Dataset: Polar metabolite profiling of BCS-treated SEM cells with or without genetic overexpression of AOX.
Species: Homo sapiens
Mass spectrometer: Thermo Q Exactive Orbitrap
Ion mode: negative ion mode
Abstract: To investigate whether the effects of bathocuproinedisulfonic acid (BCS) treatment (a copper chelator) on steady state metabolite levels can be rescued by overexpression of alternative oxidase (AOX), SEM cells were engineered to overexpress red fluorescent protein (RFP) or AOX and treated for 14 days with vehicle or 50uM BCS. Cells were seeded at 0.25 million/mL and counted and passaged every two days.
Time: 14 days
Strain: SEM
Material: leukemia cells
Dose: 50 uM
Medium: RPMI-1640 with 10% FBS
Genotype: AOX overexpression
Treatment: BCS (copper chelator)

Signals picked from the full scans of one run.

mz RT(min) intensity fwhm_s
832.714 18.39 8.7e4 6
885.698 18.39 6.5e4 6
456.834 18.41 6.1e5 9
355.873 18.41 2.5e5 9
640.781 18.41 1.3e5 8
567.801 18.41 8.6e4 6
668.764 18.41 7.0e4 11
522.805 18.42 4.4e5 10
628.773 18.42 2.8e5 8
562.800 18.42 2.5e5 9
734.737 18.42 2.1e5 8
392.880 18.42 9.0e4 9
352.868 18.42 7.8e4 8
648.769 18.42 7.7e4 6
416.842 18.44 1.1e6 9
681.756 18.44 7.6e4 5
350.870 18.44 1.5e6 10
750.713 18.44 1.5e5 6
856.679 18.44 1.4e5 6
312.875 18.44 1.3e5 9
284.898 18.44 9.2e4 7
326.909 18.44 8.2e4 11
363.860 18.44 8.0e4 7
383.856 18.44 7.1e4 6
689.743 18.44 7.0e4 5
288.895 18.44 6.6e4 14
644.746 18.46 1.6e5 6
206.911 18.47 3.3e5 14
472.808 18.47 3.1e5 8
246.904 18.47 2.1e5 9
538.779 18.47 1.8e5 8
424.828 18.47 1.4e5 5
180.932 18.47 1.2e5 14
286.916 18.47 1.2e5 11
205.917 18.47 1.1e5 12
578.774 18.47 1.0e5 6
311.881 18.47 9.0e4 9
697.729 18.47 6.7e4 5
660.720 18.49 9.8e4 6
434.813 18.49 7.0e4 8
